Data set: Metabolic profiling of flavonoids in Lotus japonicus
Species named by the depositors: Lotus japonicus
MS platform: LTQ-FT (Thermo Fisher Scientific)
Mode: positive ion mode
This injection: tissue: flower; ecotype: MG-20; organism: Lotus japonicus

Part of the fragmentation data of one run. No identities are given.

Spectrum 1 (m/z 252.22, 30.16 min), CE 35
Product m/z  Int.
173.06  39
175.13  68
177.19  58
195.18  39
207.09  1000
208.05  65
211.07  72
230.37  292
231.34  401
232.65  47

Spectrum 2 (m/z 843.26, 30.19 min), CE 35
Product m/z  Int.
287.09  862
411.04  54
433.02  1000
592.87  30
594.86  68
711.03  52
712.13  32
819.17  40
823.30  32
824.23  46
824.88  125
832.67  39
833.57  39

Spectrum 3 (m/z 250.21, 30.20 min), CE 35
Product m/z  Int.
101.05  59
114.99  308
116.14  40
117.01  109
173.01  1000
174.05  102
175.06  63
231.00  49

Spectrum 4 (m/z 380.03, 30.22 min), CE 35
Product m/z  Int.
185.03  63
309.92  181
310.95  382
311.94  1000
313.00  118

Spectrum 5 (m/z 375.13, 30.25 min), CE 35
Product m/z  Int.
307.98  1000

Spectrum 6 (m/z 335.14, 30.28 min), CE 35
Product m/z  Int.
159.11  1000
160.16  68
169.12  107
187.00  115
197.09  146
201.11  349
205.27  74
214.96  542
233.22  83
243.12  155
287.27  89
299.09  273
317.13  858
318.18  83

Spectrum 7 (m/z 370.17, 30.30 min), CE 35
Product m/z  Int.
177.06  157
335.07  848
352.71  1000

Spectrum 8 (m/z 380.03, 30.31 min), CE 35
Product m/z  Int.
309.96  224
310.97  418
311.96  1000
313.03  127

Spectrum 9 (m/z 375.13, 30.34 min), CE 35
Product m/z  Int.
199.17  44
308.01  1000

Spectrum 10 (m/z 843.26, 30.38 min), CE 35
Product m/z  Int.
287.15  795
392.87  41
432.96  1000
594.93  202
680.91  178
824.42  84
825.04  203

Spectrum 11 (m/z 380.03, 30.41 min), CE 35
Product m/z  Int.
309.94  269
310.97  437
311.93  1000
312.89  135

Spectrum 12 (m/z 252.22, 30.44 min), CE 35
Product m/z  Int.
162.87  51
174.03  32
175.07  73
195.12  33
207.08  1000
208.17  97
211.18  50
231.30  61

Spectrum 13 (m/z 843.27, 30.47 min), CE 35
Product m/z  Int.
287.08  713
433.02  888
535.11  66
594.95  108
680.92  1000
697.23  32
710.95  31
824.41  67
825.08  86
832.89  32

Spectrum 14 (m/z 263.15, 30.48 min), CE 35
Product m/z  Int.
226.93  1000
244.97  832

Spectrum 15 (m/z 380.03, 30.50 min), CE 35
Product m/z  Int.
185.12  38
217.12  83
309.96  144
310.95  398
311.92  1000
313.01  143

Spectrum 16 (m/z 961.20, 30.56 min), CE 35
Product m/z  Int.
319.11  1000
480.85  575

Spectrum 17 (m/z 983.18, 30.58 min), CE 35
Product m/z  Int.
501.13  35
503.09  1000
740.88  115

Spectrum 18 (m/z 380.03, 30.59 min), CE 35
Product m/z  Int.
310.00  183
311.09  538
312.00  1000
312.98  121

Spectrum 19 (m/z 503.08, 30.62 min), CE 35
Product m/z  Int.
185.06  875
186.13  64
319.12  32
339.88  65
341.04  1000
342.04  177
419.43  40
420.03  146
420.99  182
475.12  45
485.36  69

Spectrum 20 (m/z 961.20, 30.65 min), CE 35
Product m/z  Int.
319.12  1000
480.84  494

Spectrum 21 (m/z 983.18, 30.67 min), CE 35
Product m/z  Int.
503.12  1000
740.28  42
741.04  95

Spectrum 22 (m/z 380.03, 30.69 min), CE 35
Product m/z  Int.
309.96  163
310.94  404
311.93  1000
312.92  129

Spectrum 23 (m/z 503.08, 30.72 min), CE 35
Product m/z  Int.
176.94  44
185.16  889
186.16  51
340.29  156
341.02  1000
342.07  83
343.02  35
353.01  41
419.46  83
420.71  354
421.93  65
459.15  870
475.29  37
485.26  82

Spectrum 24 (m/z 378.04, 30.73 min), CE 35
Product m/z  Int.
308.09  62
309.24  234
310.01  1000
311.02  139

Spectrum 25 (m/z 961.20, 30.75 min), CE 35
Product m/z  Int.
319.06  1000
480.91  521

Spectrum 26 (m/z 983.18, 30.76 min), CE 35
Product m/z  Int.
503.06  1000
740.16  41
741.00  82

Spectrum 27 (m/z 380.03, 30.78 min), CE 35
Product m/z  Int.
310.03  175
311.07  543
311.99  1000
312.96  151

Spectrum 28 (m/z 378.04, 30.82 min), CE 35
Product m/z  Int.
308.00  47
308.98  144
309.92  1000
310.93  124

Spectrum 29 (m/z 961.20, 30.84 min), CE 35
Product m/z  Int.
319.19  1000
480.83  707

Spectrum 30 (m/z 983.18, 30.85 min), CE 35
Product m/z  Int.
500.99  64
503.10  1000
741.09  41

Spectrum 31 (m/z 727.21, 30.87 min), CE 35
Product m/z  Int.
287.07  417
317.12  84
432.98  1000
449.07  70
479.01  47
581.07  48
594.97  339

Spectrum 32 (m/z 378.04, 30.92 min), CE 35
Product m/z  Int.
307.98  44
309.10  224
309.94  1000
310.89  125

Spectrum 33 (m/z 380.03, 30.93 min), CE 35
Product m/z  Int.
309.93  166
310.94  481
311.90  1000
313.00  127

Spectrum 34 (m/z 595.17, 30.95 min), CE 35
Product m/z  Int.
287.15  245
433.03  124
449.02  1000
450.08  84

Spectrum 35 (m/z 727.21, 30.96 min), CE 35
Product m/z  Int.
287.14  399
433.09  1000
594.90  484

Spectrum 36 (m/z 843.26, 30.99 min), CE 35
Product m/z  Int.
287.09  892
433.01  1000
594.77  32

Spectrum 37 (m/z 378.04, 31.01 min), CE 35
Product m/z  Int.
308.03  54
309.24  251
309.96  1000
310.93  151

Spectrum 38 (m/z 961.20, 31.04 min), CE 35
Product m/z  Int.
319.23  1000
320.49  33
478.93  31
480.88  649
512.16  45
513.29  50
778.33  30
814.39  85
821.32  52
898.48  42

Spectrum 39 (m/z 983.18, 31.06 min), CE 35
Product m/z  Int.
503.10  1000
504.13  33
740.30  35
741.10  109

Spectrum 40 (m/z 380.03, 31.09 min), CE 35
Product m/z  Int.
309.94  154
311.02  458
311.97  1000
312.96  133

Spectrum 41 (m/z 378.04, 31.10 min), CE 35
Product m/z  Int.
308.00  51
309.22  235
309.98  1000
310.97  116

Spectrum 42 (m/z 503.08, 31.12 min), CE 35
Product m/z  Int.
185.13  233
186.09  45
340.13  53
341.05  1000
342.02  150
420.39  145
421.24  128
459.03  60
485.07  51

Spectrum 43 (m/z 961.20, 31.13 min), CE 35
Product m/z  Int.
319.23  1000
321.16  31
480.86  500

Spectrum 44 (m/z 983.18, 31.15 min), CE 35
Product m/z  Int.
503.12  1000
740.33  34
741.07  101

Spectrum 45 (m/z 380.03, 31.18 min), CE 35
Product m/z  Int.
310.03  200
311.02  451
311.98  1000
312.98  140

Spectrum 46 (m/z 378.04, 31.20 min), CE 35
Product m/z  Int.
307.94  53
309.13  214
309.92  1000
311.03  137

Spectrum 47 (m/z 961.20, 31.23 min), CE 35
Product m/z  Int.
319.19  1000
480.88  458
813.94  86

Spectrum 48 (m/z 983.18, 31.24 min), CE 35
Product m/z  Int.
500.90  31
503.06  1000
504.16  45
740.25  34
740.92  79
741.79  43

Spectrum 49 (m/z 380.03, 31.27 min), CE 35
Product m/z  Int.
309.98  177
311.00  442
312.00  1000
312.95  120

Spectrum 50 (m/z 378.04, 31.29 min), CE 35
Product m/z  Int.
308.10  56
309.16  182
309.94  1000
310.92  142

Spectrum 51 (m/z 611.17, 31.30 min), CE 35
Product m/z  Int.
195.12  32
303.10  288
304.16  31
397.24  291
398.28  56
448.39  398
449.06  1000
450.09  97
465.02  49
577.26  70

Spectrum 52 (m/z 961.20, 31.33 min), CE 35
Product m/z  Int.
319.15  1000
480.24  215
480.95  626
528.34  208
610.87  373
654.25  255
738.82  200
753.24  234
798.11  242
813.22  346
814.54  314
868.96  270
941.28  292
942.20  235

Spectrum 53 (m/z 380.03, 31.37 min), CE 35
Product m/z  Int.
309.98  196
311.02  453
311.98  1000
312.96  122

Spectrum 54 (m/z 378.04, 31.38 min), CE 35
Product m/z  Int.
308.01  56
309.20  240
310.00  1000
310.96  117

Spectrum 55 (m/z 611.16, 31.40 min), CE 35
Product m/z  Int.
303.11  234
397.26  71
448.93  1000
449.99  86
465.02  34

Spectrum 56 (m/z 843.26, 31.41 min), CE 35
Product m/z  Int.
287.16  897
432.96  1000
594.94  54

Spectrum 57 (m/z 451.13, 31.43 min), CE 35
Product m/z  Int.
271.05  199
289.03  1000
303.12  297
304.13  395
305.10  320
313.14  34
319.09  89
330.97  95
376.36  130
377.32  63
415.16  36
432.17  45
433.03  114
434.09  30

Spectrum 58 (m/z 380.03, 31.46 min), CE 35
Product m/z  Int.
309.98  196
311.02  404
311.95  1000
313.08  117

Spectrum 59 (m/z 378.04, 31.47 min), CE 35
Product m/z  Int.
307.94  49
309.10  164
309.98  1000
310.94  144

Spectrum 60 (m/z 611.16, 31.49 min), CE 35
Product m/z  Int.
195.15  34
303.09  271
304.17  31
368.25  47
397.23  233
398.29  50
436.15  36
448.28  344
448.99  1000
449.93  109
465.19  68
577.29  62

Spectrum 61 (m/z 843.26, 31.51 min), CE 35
Product m/z  Int.
287.10  915
288.03  49
432.94  1000
433.99  72
479.86  55
594.92  37

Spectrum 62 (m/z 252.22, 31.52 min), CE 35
Product m/z  Int.
174.18  34
175.06  60
207.04  1000
208.17  85
211.09  85
234.85  36

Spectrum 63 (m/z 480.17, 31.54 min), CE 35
Product m/z  Int.
187.17  61
193.15  134
205.21  67
235.02  111
299.96  275
311.05  92
319.08  271
323.19  133
327.11  85
341.09  499
342.13  81
358.93  1000
359.93  106
440.12  61

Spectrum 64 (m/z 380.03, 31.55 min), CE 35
Product m/z  Int.
309.93  193
310.95  425
311.92  1000
312.92  130

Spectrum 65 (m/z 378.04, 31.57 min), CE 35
Product m/z  Int.
307.96  63
309.12  199
309.94  1000
310.91  133

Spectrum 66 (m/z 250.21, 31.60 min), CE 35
Product m/z  Int.
100.98  71
114.96  345
116.04  36
117.00  129
173.03  1000
174.13  110
175.05  66
230.92  47

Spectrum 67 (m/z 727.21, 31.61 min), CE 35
Product m/z  Int.
287.14  449
383.04  40
419.04  353
432.99  1000
511.05  30
529.06  47
547.08  66
564.91  389
580.97  267

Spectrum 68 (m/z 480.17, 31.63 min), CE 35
Product m/z  Int.
193.11  121
234.97  83
282.10  61
299.99  219
311.17  81
319.09  259
323.24  121
327.18  73
341.13  484
342.25  72
358.92  1000
360.02  101
437.95  57
440.00  118

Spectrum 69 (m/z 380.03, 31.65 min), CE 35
Product m/z  Int.
309.97  434
311.10  601
311.98  1000
312.96  129

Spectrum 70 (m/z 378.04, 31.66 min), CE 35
Product m/z  Int.
307.97  60
309.10  204
309.94  1000
310.95  134

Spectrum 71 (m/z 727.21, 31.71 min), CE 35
Product m/z  Int.
287.14  423
383.16  48
401.06  43
419.07  294
420.12  35
432.97  1000
511.15  31
529.14  48
547.09  62
564.94  360
581.00  231

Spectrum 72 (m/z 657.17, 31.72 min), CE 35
Product m/z  Int.
318.14  30
333.11  1000
494.87  122

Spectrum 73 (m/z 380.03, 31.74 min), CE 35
Product m/z  Int.
309.97  255
310.96  394
311.95  1000
313.08  114

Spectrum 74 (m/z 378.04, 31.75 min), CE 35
Product m/z  Int.
308.04  59
309.22  254
310.00  1000
310.97  142

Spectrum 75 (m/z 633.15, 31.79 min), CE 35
Product m/z  Int.
487.11  1000
488.09  217
558.14  86

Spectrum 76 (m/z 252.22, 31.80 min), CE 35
Product m/z  Int.
172.93  50
174.29  35
175.07  67
195.16  34
207.06  1000
208.14  82
211.07  43

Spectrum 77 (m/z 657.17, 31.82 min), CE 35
Product m/z  Int.
333.17  1000
494.86  116

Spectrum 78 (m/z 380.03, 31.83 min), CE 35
Product m/z  Int.
309.92  199
310.93  428
311.92  1000
312.96  116

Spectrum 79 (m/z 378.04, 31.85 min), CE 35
Product m/z  Int.
307.97  46
309.13  211
309.93  1000
310.91  134

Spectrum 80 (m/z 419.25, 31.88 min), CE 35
Product m/z  Int.
173.12  181
201.05  194
219.18  1000
220.19  74
288.10  208
289.20  37
383.09  84
401.23  372
402.26  58

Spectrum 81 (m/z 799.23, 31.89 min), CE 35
Product m/z  Int.
287.15  863
432.98  1000
594.87  42
653.11  38

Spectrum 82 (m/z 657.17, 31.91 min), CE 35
Product m/z  Int.
333.10  1000
494.88  130

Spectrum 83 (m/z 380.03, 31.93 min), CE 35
Product m/z  Int.
309.89  204
310.94  423
311.94  1000
313.00  129

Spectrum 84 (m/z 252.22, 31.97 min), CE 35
Product m/z  Int.
175.06  65
207.08  1000
208.12  105
211.06  104
235.09  31

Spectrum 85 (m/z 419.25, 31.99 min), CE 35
Product m/z  Int.
173.14  159
201.13  161
219.15  1000
220.29  57
288.09  201
383.05  65
401.21  362
402.19  55

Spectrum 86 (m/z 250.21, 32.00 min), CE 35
Product m/z  Int.
101.04  56
115.06  311
117.00  125
172.98  1000
174.04  117
175.12  47
230.95  65

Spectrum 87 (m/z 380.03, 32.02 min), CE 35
Product m/z  Int.
310.11  222
310.97  398
311.91  1000
313.02  122

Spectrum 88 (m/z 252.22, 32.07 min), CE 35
Product m/z  Int.
175.08  60
195.14  33
207.05  1000
208.10  88
211.13  83

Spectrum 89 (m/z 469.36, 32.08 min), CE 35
Product m/z  Int.
235.20  187
303.06  147
305.04  427
306.05  1000
307.04  657
308.05  185
386.68  120
394.71  191
397.17  120
425.13  118
448.91  95
450.11  144
450.96  154
452.07  142

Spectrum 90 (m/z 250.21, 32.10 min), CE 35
Product m/z  Int.
100.97  44
114.97  316
116.05  33
117.09  126
173.01  1000
173.99  99
174.97  83
230.95  52

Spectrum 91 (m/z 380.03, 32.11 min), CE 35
Product m/z  Int.
310.01  208
311.11  550
311.98  1000
313.04  130
